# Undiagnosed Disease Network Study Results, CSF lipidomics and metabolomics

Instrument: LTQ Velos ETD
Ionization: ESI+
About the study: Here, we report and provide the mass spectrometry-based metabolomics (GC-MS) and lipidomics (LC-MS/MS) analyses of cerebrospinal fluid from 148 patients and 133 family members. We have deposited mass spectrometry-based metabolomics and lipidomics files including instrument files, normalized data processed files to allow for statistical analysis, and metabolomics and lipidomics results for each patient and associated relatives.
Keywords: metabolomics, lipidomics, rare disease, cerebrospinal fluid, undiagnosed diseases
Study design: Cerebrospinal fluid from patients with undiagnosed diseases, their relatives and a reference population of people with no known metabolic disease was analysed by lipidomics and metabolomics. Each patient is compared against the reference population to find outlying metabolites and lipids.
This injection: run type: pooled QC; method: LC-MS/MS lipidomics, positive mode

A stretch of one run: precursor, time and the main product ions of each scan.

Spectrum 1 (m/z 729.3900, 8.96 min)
> [600.233,7]
> [644.199,18]
> [645.136,6]
> [668.749,5]
> [669.684,16]
> [670.387,33]
> [671.370,100]
> [685.680,4]
> [693.478,11]
> [699.338,4]
> [710.916,12]
> [711.650,19]
> [712.499,15]
> [729.393,73]

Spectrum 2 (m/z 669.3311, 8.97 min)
> [181.026,19]
> [189.031,3]
> [227.047,3]
> [245.094,8]
> [283.109,12]
> [313.120,32]
> [339.172,3]
> [353.188,3]
> [369.183,100]
> [383.199,3]
> [501.145,4]
> [557.207,57]
> [613.269,90]
> [669.332,42]

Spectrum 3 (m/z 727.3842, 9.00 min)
> [482.580,7]
> [613.351,9]
> [615.129,6]
> [642.541,27]
> [648.387,6]
> [667.327,14]
> [668.434,18]
> [669.373,100]
> [671.291,7]
> [683.091,8]
> [694.435,6]
> [709.198,32]
> [710.210,8]
> [727.376,68]

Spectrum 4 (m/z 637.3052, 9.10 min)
> [147.117,2]
> [165.031,1]
> [239.047,2]
> [295.109,1]
> [337.024,11]
> [353.188,6]
> [393.086,22]
> [469.118,7]
> [525.180,47]
> [581.242,100]
> [637.298,9]

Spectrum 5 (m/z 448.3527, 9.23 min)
> [85.040,11]
> [141.132,29]
> [142.155,17]
> [147.075,19]
> [206.116,23]
> [223.109,71]
> [224.117,69]
> [289.156,29]
> [290.126,38]
> [388.322,32]
> [415.468,41]
> [416.304,100]
> [429.461,32]
> [430.368,34]

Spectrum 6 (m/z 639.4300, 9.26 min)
> [165.031,16]
> [241.062,4]
> [297.126,6]
> [298.129,7]
> [301.211,5]
> [307.109,5]
> [353.188,32]
> [354.191,53]
> [355.194,43]
> [363.172,21]
> [526.224,11]
> [527.188,26]
> [582.284,23]
> [583.288,100]

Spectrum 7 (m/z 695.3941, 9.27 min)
> [219.175,2]
> [297.125,1]
> [353.188,17]
> [417.188,2]
> [525.216,5]
> [581.280,36]
> [610.385,1]
> [613.414,2]
> [637.341,100]
> [695.395,14]

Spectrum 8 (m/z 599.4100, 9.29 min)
> [124.948,1]
> [133.088,2]
> [148.822,2]
> [163.113,1]
> [164.116,2]
> [200.861,1]
> [219.174,90]
> [220.178,100]
> [221.181,35]
> [248.078,2]
> [251.714,2]
> [337.751,2]
> [541.371,2]
> [543.191,3]

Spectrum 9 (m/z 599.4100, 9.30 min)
> [203.134,2]
> [204.116,2]
> [219.106,93]
> [220.121,100]
> [221.121,37]
> [525.348,5]
> [526.263,7]
> [541.225,1]
> [543.234,2]
> [580.004,2]
> [581.251,15]
> [582.252,40]
> [599.416,3]

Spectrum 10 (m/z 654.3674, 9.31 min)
> [255.313,3]
> [269.278,3]
> [311.364,2]
> [399.121,2]
> [436.054,13]
> [572.637,2]
> [594.475,2]
> [596.347,2]
> [597.169,3]
> [598.227,3]
> [610.143,2]
> [618.348,7]
> [636.331,6]
> [637.311,100]

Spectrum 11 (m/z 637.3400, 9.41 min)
> [147.117,3]
> [165.031,21]
> [229.099,3]
> [241.063,10]
> [297.125,16]
> [337.024,9]
> [353.188,100]
> [393.087,20]
> [469.116,6]
> [525.173,34]
> [525.240,10]
> [581.228,63]
> [581.302,39]
> [637.348,60]

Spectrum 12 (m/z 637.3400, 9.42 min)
> [353.221,10]
> [525.194,4]
> [581.269,100]
> [637.339,11]

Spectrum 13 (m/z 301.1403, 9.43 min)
> [203.181,6]
> [205.211,9]
> [215.252,7]
> [216.274,6]
> [226.922,17]
> [231.061,26]
> [240.237,92]
> [241.169,13]
> [245.107,14]
> [269.286,19]
> [273.164,8]
> [282.277,16]
> [283.230,100]
> [284.330,41]

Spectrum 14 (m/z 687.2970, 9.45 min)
> [147.117,2]
> [189.163,1]
> [198.992,20]
> [239.047,2]
> [245.094,2]
> [275.024,2]
> [331.086,25]
> [387.149,67]
> [519.110,15]
> [575.172,79]
> [631.234,100]
> [687.297,22]

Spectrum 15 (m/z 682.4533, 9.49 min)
> [369.137,5]
> [427.171,6]
> [597.054,15]
> [598.052,9]
> [600.375,5]
> [622.418,9]
> [624.427,9]
> [625.222,5]
> [626.337,5]
> [627.271,100]
> [637.299,30]
> [664.339,7]
> [665.445,9]
> [673.880,9]

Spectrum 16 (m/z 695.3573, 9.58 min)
> [184.166,86]
> [467.322,40]
> [468.360,38]
> [610.166,57]
> [621.475,36]
> [628.815,38]
> [635.313,70]
> [636.838,53]
> [637.533,100]
> [639.359,42]
> [657.069,46]
> [659.221,61]
> [663.498,32]
> [677.422,95]

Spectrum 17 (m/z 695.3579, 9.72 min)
> [184.163,22]
> [364.675,17]
> [533.638,21]
> [575.190,19]
> [610.228,58]
> [610.995,18]
> [613.481,25]
> [621.323,56]
> [635.353,57]
> [637.318,100]
> [656.836,19]
> [659.243,44]
> [663.544,23]
> [677.468,71]

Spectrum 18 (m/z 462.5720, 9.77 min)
> [102.077,1]
> [117.077,2]
> [130.050,2]
> [143.082,42]
> [144.066,6]
> [145.072,100]
> [146.077,2]
> [162.098,11]

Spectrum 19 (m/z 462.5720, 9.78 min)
> [117.133,1]
> [143.115,34]
> [145.034,86]
> [146.014,3]
> [162.086,2]
> [364.414,1]
> [429.670,9]
> [430.515,61]
> [431.180,1]
> [444.514,15]
> [445.497,100]

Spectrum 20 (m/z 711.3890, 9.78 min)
> [181.026,5]
> [267.151,2]
> [369.182,100]
> [370.186,12]
> [447.169,31]
> [448.172,4]
> [597.275,3]
> [621.311,6]
> [653.338,5]
> [654.336,2]

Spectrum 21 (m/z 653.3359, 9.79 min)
> [147.117,3]
> [181.026,23]
> [267.151,4]
> [311.141,1]
> [353.188,2]
> [367.204,1]
> [369.183,100]
> [391.108,2]
> [409.063,2]
> [447.170,30]
> [541.159,5]
> [597.218,9]
> [621.311,7]
> [653.343,10]

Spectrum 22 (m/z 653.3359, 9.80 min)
> [369.170,100]
> [447.144,28]
> [541.186,1]
> [597.187,29]
> [621.293,3]

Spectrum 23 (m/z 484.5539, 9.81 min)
> [467.456,100]

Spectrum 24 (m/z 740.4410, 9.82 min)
> [180.176,1]
> [181.026,4]
> [184.073,5]
> [267.149,2]
> [316.051,1]
> [369.182,100]
> [370.185,2]
> [380.043,1]
> [447.169,33]
> [508.274,1]
> [597.274,2]
> [621.312,6]
> [653.339,5]

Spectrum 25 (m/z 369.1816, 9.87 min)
> [127.104,1]
> [141.084,1]
> [147.157,3]
> [159.049,3]
> [181.037,100]
> [228.168,2]
> [295.303,1]
> [309.220,14]
> [310.217,6]
> [313.260,4]
> [327.082,2]
> [328.224,1]
> [350.380,6]
> [351.391,8]

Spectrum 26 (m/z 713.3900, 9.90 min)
> [369.103,6]
> [370.157,10]
> [371.139,6]
> [447.196,1]
> [448.455,1]
> [449.234,1]
> [598.294,1]
> [627.799,1]
> [653.259,7]
> [654.283,47]
> [655.270,100]
> [681.336,2]
> [695.201,2]
> [713.390,5]

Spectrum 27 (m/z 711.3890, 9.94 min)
> [115.116,1]
> [181.026,4]
> [251.908,1]
> [261.313,1]
> [283.764,1]
> [326.370,1]
> [369.183,100]
> [447.169,30]
> [500.070,1]
> [597.275,3]
> [621.309,5]
> [642.530,1]
> [653.335,6]
> [702.292,1]

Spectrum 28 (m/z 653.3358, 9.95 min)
> [117.010,1]
> [147.117,3]
> [181.026,24]
> [267.151,4]
> [311.141,2]
> [353.188,3]
> [367.203,1]
> [369.183,100]
> [391.107,1]
> [447.169,30]
> [541.210,1]
> [597.274,7]
> [621.310,6]
> [653.337,13]

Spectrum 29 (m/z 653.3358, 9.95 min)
> [369.164,100]
> [391.178,1]
> [447.146,27]
> [597.251,21]
> [621.341,2]

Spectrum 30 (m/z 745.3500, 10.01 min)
> [104.107,5]
> [127.104,3]
> [198.918,4]
> [387.150,13]
> [533.729,3]
> [535.209,4]
> [575.175,9]
> [604.189,4]
> [610.162,4]
> [631.235,63]
> [687.297,100]
> [688.297,6]
> [699.912,3]
> [745.346,22]

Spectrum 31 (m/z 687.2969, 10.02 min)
> [147.117,2]
> [189.164,1]
> [198.992,19]
> [239.047,2]
> [245.094,1]
> [275.024,2]
> [331.087,23]
> [387.149,67]
> [519.110,15]
> [575.173,77]
> [631.235,100]
> [687.298,24]

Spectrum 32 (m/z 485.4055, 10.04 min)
> [109.076,3]
> [124.087,3]
> [125.093,53]
> [143.081,11]
> [144.066,27]
> [161.092,4]
> [167.081,10]
> [185.114,100]
> [186.120,4]

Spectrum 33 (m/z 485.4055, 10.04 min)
> [125.068,1]
> [185.113,4]
> [335.363,1]
> [424.759,3]
> [427.323,100]
> [428.168,2]
> [452.664,3]
> [453.661,7]
> [466.516,1]
> [467.496,4]

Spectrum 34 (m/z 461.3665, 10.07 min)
> [134.090,4]
> [136.106,4]
> [162.111,19]
> [163.095,4]
> [163.117,65]
> [164.101,4]
> [191.112,9]
> [192.096,4]
> [204.099,6]
> [205.105,100]
> [206.111,94]
> [223.138,63]
> [400.341,5]
> [401.347,22]

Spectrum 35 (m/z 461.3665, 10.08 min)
> [162.149,1]
> [163.140,3]
> [204.138,2]
> [205.142,22]
> [206.121,16]
> [222.167,6]
> [223.139,100]
> [400.405,7]
> [401.362,18]
> [428.337,25]
> [429.316,69]
> [429.939,2]
> [442.375,11]
> [443.355,16]

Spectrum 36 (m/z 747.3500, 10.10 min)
> [506.372,7]
> [547.458,3]
> [561.561,3]
> [562.271,7]
> [618.301,4]
> [662.427,4]
> [665.839,2]
> [687.480,10]
> [688.354,37]
> [689.302,100]
> [703.515,2]
> [711.411,4]
> [729.475,15]
> [730.475,5]

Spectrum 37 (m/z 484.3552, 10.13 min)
> [483.422,14]
> [484.330,100]

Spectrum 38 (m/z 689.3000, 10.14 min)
> [198.992,6]
> [200.989,17]
> [331.087,4]
> [332.089,4]
> [333.083,20]
> [387.149,8]
> [388.152,14]
> [389.146,60]
> [521.108,13]
> [576.176,16]
> [577.171,75]
> [632.238,19]
> [633.234,100]
> [689.296,23]

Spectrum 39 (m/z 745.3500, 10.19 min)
> [518.256,5]
> [534.215,9]
> [659.566,8]
> [660.264,15]
> [660.986,11]
> [684.732,6]
> [685.540,15]
> [687.287,100]
> [689.347,5]
> [713.559,8]
> [726.701,9]
> [727.580,61]
> [728.568,29]
> [733.787,6]

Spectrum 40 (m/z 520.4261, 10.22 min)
> [293.106,8]
> [375.354,8]
> [395.349,8]
> [430.777,5]
> [435.282,10]
> [441.347,6]
> [460.144,8]
> [461.312,23]
> [462.364,51]
> [463.197,10]
> [478.396,8]
> [490.910,10]
> [502.663,32]
> [503.450,100]

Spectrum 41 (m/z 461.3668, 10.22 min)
> [134.090,4]
> [136.106,3]
> [162.111,19]
> [163.095,4]
> [163.117,60]
> [164.101,4]
> [191.112,7]
> [192.096,4]
> [204.099,7]
> [205.105,100]
> [206.111,93]
> [223.138,59]
> [400.340,5]
> [401.347,19]

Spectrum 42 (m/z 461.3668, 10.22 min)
> [163.181,3]
> [204.149,2]
> [205.121,20]
> [206.100,17]
> [222.265,6]
> [223.121,100]
> [400.354,6]
> [401.358,19]
> [428.403,24]
> [429.356,69]
> [442.392,10]
> [443.378,17]

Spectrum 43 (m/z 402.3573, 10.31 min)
> [102.072,8]
> [103.089,2]
> [156.069,7]
> [163.968,5]
> [174.176,69]
> [269.247,100]
> [283.244,8]
> [341.656,2]
> [342.257,5]
> [343.040,2]
> [354.359,4]
> [356.142,2]
> [370.276,21]
> [385.244,5]

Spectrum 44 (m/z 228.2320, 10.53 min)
> [88.069,48]
> [116.086,9]
> [127.100,8]
> [128.088,10]
> [129.135,7]
> [135.914,5]
> [149.143,4]
> [155.196,2]
> [172.093,8]
> [175.180,40]
> [187.083,2]
> [193.179,93]
> [210.216,24]
> [211.236,100]

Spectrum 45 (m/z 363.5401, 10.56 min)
> [90.126,100]
> [153.826,21]
> [170.831,19]
> [179.130,19]
> [205.169,19]
> [251.239,19]
> [289.282,21]

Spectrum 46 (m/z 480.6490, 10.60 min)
> [116.100,2]
> [133.127,8]
> [134.134,100]
> [135.140,3]
> [162.143,25]
> [163.149,21]
> [167.994,21]
> [179.169,3]
> [180.176,38]
> [181.181,2]
> [462.250,3]

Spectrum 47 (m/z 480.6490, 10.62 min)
> [134.080,45]
> [135.145,6]
> [162.209,4]
> [163.192,4]
> [167.983,15]
> [180.183,7]
> [415.729,9]
> [420.486,4]
> [421.324,8]
> [445.333,3]
> [461.887,35]
> [462.541,100]
> [463.481,78]
> [471.741,5]

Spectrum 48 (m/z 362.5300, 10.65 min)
> [90.126,56]
> [108.096,44]
> [141.946,18]
> [211.075,85]
> [212.079,100]
> [265.270,19]
> [266.179,29]
> [272.039,19]
> [302.156,31]
> [306.125,52]
> [348.345,22]

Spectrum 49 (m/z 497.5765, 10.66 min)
> [92.060,1]
> [119.049,2]
> [120.056,1]
> [136.076,7]
> [137.060,5]
> [137.082,98]
> [138.085,2]
> [147.044,2]
> [179.070,44]
> [180.076,5]
> [197.103,100]
> [198.107,3]

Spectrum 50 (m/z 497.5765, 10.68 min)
> [119.008,1]
> [136.113,2]
> [137.030,20]
> [147.020,2]
> [179.070,16]
> [180.092,3]
> [197.092,85]
> [198.065,3]
> [437.528,71]
> [465.505,100]
> [479.324,1]
> [480.255,1]

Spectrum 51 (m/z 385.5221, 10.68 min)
> [95.085,2]
> [97.101,1]
> [101.060,3]
> [109.101,2]
> [114.859,1]
> [133.127,100]
> [135.117,1]
> [303.006,1]
> [319.883,1]
> [324.324,1]
> [326.200,4]
> [329.210,1]
> [367.361,5]

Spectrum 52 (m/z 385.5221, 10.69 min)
> [133.050,100]
> [250.228,4]
> [269.212,3]
> [285.259,2]
> [301.166,3]
> [325.277,5]
> [326.215,31]
> [327.168,3]
> [329.178,15]
> [343.293,2]
> [349.150,4]
> [357.358,3]
> [367.358,39]
> [368.407,3]

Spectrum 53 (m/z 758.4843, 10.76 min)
> [281.089,17]
> [374.192,25]
> [503.093,27]
> [505.311,100]
> [673.098,24]
> [690.469,22]
> [700.073,16]
> [701.379,55]
> [702.465,49]
> [715.534,14]
> [726.493,18]
> [740.678,21]
> [741.539,50]
> [758.495,64]

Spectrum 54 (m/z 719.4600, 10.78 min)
> [135.080,13]
> [136.084,6]
> [149.096,6]
> [150.099,4]
> [163.148,4]
> [164.151,2]
> [184.073,2]
> [191.143,100]
> [192.146,70]
> [193.150,15]
> [254.248,2]
> [551.175,13]
> [607.238,96]
> [663.299,23]

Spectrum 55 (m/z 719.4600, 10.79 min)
> [191.126,4]
> [192.121,3]
> [411.131,1]
> [532.339,1]
> [533.248,3]
> [534.180,4]
> [590.267,2]
> [607.264,2]
> [644.466,1]
> [645.499,7]
> [646.344,20]
> [663.241,26]
> [701.458,14]
> [702.388,100]

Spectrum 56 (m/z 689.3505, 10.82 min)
> [465.101,2]
> [521.164,24]
> [577.226,100]
> [633.289,12]
> [689.355,1]

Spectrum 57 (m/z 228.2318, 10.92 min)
> [111.089,6]
> [130.092,12]
> [137.081,6]
> [142.908,7]
> [168.106,17]
> [170.222,8]
> [171.109,12]
> [175.193,23]
> [181.199,6]
> [186.229,9]
> [187.083,18]
> [192.098,6]
> [210.148,12]
> [211.193,100]

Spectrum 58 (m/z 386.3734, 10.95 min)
> [239.209,8]
> [253.124,9]
> [300.968,11]
> [322.885,7]
> [326.264,100]
> [327.226,54]
> [328.175,21]
> [329.018,7]
> [331.229,98]
> [340.738,10]
> [342.337,7]
> [368.325,33]
> [369.173,27]
> [378.119,11]

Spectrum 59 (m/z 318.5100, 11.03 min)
> [90.104,5]
> [111.133,100]
> [121.128,5]
> [127.152,56]
> [128.172,6]
> [144.187,6]

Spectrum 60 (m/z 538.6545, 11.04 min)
> [105.107,1]
> [131.112,4]
> [132.096,41]
> [132.118,24]
> [146.112,53]
> [147.115,1]
> [160.127,1]
> [164.144,2]
> [205.149,2]
> [206.155,100]
> [207.159,2]
> [238.181,12]

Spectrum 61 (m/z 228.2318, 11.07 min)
> [87.085,15]
> [88.119,82]
> [130.122,20]
> [142.134,6]
> [156.010,9]
> [170.038,17]
> [172.095,29]
> [175.195,54]
> [182.169,10]
> [186.042,32]
> [193.168,100]
> [196.106,12]
> [210.140,61]
> [211.158,79]

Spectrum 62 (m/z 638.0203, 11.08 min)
> [114.031,3]
> [124.106,3]
> [337.023,12]
> [339.862,3]
> [386.088,3]
> [393.086,22]
> [394.088,8]
> [458.792,3]
> [525.181,37]
> [526.186,20]
> [581.242,89]
> [582.245,100]

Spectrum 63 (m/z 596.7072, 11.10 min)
> [278.007,2]
> [278.899,3]
> [350.176,1]
> [506.909,2]
> [510.435,1]
> [511.418,2]
> [537.768,12]
> [538.672,100]
> [557.771,1]
> [560.654,3]
> [561.517,2]
> [564.462,1]
> [578.541,6]
> [579.528,5]

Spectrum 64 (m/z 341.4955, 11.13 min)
> [74.057,100]
> [75.057,21]
> [95.126,7]
> [267.261,25]
> [268.225,7]
> [281.253,28]
> [285.165,17]
> [285.907,7]
> [295.173,7]
> [299.284,18]
> [305.097,8]
> [309.335,12]
> [323.219,58]
> [324.282,15]

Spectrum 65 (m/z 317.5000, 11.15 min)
> [81.110,15]
> [93.120,12]
> [94.127,100]
> [110.144,70]
> [116.077,11]
> [118.099,26]
> [124.140,13]
> [166.132,20]
> [173.207,20]
> [252.840,25]
> [270.868,12]
> [289.306,18]
> [299.267,69]

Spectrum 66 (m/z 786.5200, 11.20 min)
> [374.168,13]
> [467.567,23]
> [468.497,13]
> [533.135,100]
> [701.017,85]
> [702.008,16]
> [704.987,32]
> [726.387,13]
> [728.552,42]
> [730.347,21]
> [750.576,19]
> [768.183,24]
> [769.274,38]
> [769.983,16]

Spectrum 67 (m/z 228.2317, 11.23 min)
> [116.013,9]
> [129.020,6]
> [130.166,3]
> [135.108,4]
> [140.032,3]
> [155.176,4]
> [170.163,8]
> [182.222,7]
> [192.173,8]
> [193.147,57]
> [198.224,4]
> [210.194,17]
> [211.184,34]
> [228.235,100]

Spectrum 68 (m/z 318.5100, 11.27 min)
> [111.106,100]
> [141.119,5]
> [172.154,8]
> [198.164,5]
> [208.127,5]
> [221.012,6]

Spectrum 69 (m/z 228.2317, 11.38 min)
> [81.087,16]
> [102.098,70]
> [125.139,17]
> [129.131,16]
> [130.085,13]
> [137.181,14]
> [144.179,38]
> [167.174,31]
> [171.144,20]
> [175.219,36]
> [182.205,29]
> [193.232,96]
> [209.146,17]
> [211.162,100]

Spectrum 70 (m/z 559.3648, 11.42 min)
> [293.051,19]
> [331.181,10]
> [413.358,12]
> [443.214,24]
> [447.220,10]
> [500.153,14]
> [501.377,37]
> [503.208,100]
> [523.366,16]
> [536.988,13]
> [540.670,29]
> [541.369,79]
> [542.356,52]
> [550.368,19]

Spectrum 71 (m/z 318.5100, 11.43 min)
> [92.122,10]
> [95.123,100]
> [96.110,14]
> [110.148,8]
> [124.133,11]
> [127.136,72]
> [128.130,11]
> [134.154,6]
> [137.130,10]
> [138.152,8]
> [159.181,19]
> [170.215,8]
> [218.261,4]
> [238.298,15]

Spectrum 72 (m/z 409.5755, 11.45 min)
> [108.116,4]
> [109.096,100]
> [110.072,2]
> [138.114,9]
> [153.147,2]
> [376.727,41]
> [378.106,5]
> [390.708,2]

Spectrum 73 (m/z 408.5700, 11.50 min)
> [107.064,1]
> [108.097,49]
> [109.084,100]
> [110.057,2]
> [347.661,4]
> [375.718,35]
> [391.282,1]

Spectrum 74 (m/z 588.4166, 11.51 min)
> [305.159,18]
> [360.271,16]
> [501.548,59]
> [503.052,44]
> [506.279,30]
> [511.723,28]
> [527.307,16]
> [528.446,65]
> [529.396,16]
> [530.317,65]
> [548.511,19]
> [569.483,49]
> [570.428,49]
> [571.423,100]

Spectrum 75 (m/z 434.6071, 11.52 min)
> [116.101,2]
> [133.128,2]
> [134.134,100]
> [135.137,1]

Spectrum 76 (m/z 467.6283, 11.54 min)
> [183.233,13]
> [227.122,100]
> [306.273,70]
> [307.325,14]
> [339.268,79]
> [381.882,16]
> [385.188,20]
> [407.235,17]
> [408.345,77]
> [409.387,29]
> [431.222,12]
> [449.349,43]
> [450.241,13]
> [451.366,57]

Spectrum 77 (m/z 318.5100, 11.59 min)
> [80.030,9]
> [108.043,13]
> [111.123,100]
> [112.151,9]
> [136.111,4]
> [175.159,32]
> [184.104,7]
> [191.208,35]
> [206.180,8]
> [253.983,3]
> [286.292,7]

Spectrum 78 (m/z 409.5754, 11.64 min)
> [105.917,1]
> [109.102,100]
> [110.105,20]
> [181.875,2]
> [204.840,1]
> [205.066,1]
> [291.714,1]
> [351.130,2]
> [354.219,13]
> [369.146,2]

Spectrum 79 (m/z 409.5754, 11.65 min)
> [108.125,2]
> [109.059,100]
> [110.082,17]
> [302.342,2]
> [329.112,6]
> [348.320,1]
> [354.203,6]
> [393.256,4]

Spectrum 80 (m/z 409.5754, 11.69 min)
> [109.048,100]
> [110.132,3]
> [274.936,1]
> [282.950,2]
> [297.111,2]
> [307.371,1]
> [350.380,3]
> [351.345,2]
> [354.309,7]
> [365.226,1]
> [376.736,15]
> [391.375,18]
> [392.286,4]
> [394.463,1]

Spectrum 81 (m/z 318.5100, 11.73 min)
> [92.093,28]
> [134.093,29]
> [176.094,34]
> [188.202,40]
> [222.243,61]
> [235.891,46]
> [258.099,51]
> [298.925,61]
> [300.184,100]
> [301.322,65]

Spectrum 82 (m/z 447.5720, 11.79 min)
> [104.070,9]
> [105.077,3]
> [128.082,8]
> [147.099,100]
> [148.102,12]

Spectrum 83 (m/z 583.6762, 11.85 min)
> [219.280,42]
> [256.181,11]
> [338.286,9]
> [443.464,8]
> [498.269,10]
> [498.978,24]
> [501.225,7]
> [510.244,9]
> [523.370,8]
> [524.405,17]
> [525.617,100]
> [545.427,9]
> [566.520,8]
> [574.856,16]

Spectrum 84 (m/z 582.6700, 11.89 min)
> [421.317,22]
> [497.285,19]
> [498.195,20]
> [501.120,18]
> [522.483,25]
> [523.394,40]
> [524.553,100]
> [525.447,30]
> [526.253,88]
> [527.363,22]
> [546.593,28]
> [547.523,12]
> [565.326,65]
> [573.947,20]

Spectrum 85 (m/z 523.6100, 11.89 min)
> [133.084,6]
> [134.090,5]
> [162.111,8]
> [163.117,56]
> [164.102,4]
> [164.123,68]
> [204.099,13]
> [205.105,99]
> [206.111,100]
> [207.118,13]
> [223.138,28]
> [224.144,56]
> [504.596,9]
> [505.602,12]

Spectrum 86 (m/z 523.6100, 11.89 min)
> [163.145,3]
> [164.129,3]
> [192.218,1]
> [204.166,3]
> [205.133,14]
> [206.128,18]
> [207.133,3]
> [223.205,19]
> [224.152,39]
> [225.118,1]
> [491.593,100]
> [505.615,21]

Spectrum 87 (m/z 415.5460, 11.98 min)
> [115.026,100]
> [116.026,2]
> [302.289,1]

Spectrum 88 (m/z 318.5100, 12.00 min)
> [108.134,97]
> [109.140,37]
> [174.217,62]
> [181.077,34]
> [191.010,100]
> [197.205,32]
> [246.884,29]
> [259.971,26]
> [261.314,35]
> [263.245,40]
> [300.003,64]
> [301.151,65]
> [315.369,54]

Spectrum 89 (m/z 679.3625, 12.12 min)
> [512.517,2]
> [551.633,2]
> [565.336,2]
> [594.375,4]
> [595.336,9]
> [597.339,3]
> [618.405,3]
> [619.698,4]
> [621.289,100]
> [622.385,9]
> [623.383,3]
> [661.401,23]
> [662.465,32]
> [663.502,9]

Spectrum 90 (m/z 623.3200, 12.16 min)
> [147.117,2]
> [148.120,1]
> [244.998,2]
> [295.110,1]
> [296.112,1]
> [321.029,1]
> [377.092,1]
> [378.095,2]
> [379.097,1]
> [433.154,8]
> [434.158,17]
> [435.160,12]
> [567.253,1]
> [623.317,100]

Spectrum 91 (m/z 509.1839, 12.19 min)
> [223.048,13]
> [241.143,1]
> [279.117,9]
> [297.119,2]
> [397.038,5]
> [453.116,100]
> [453.786,2]
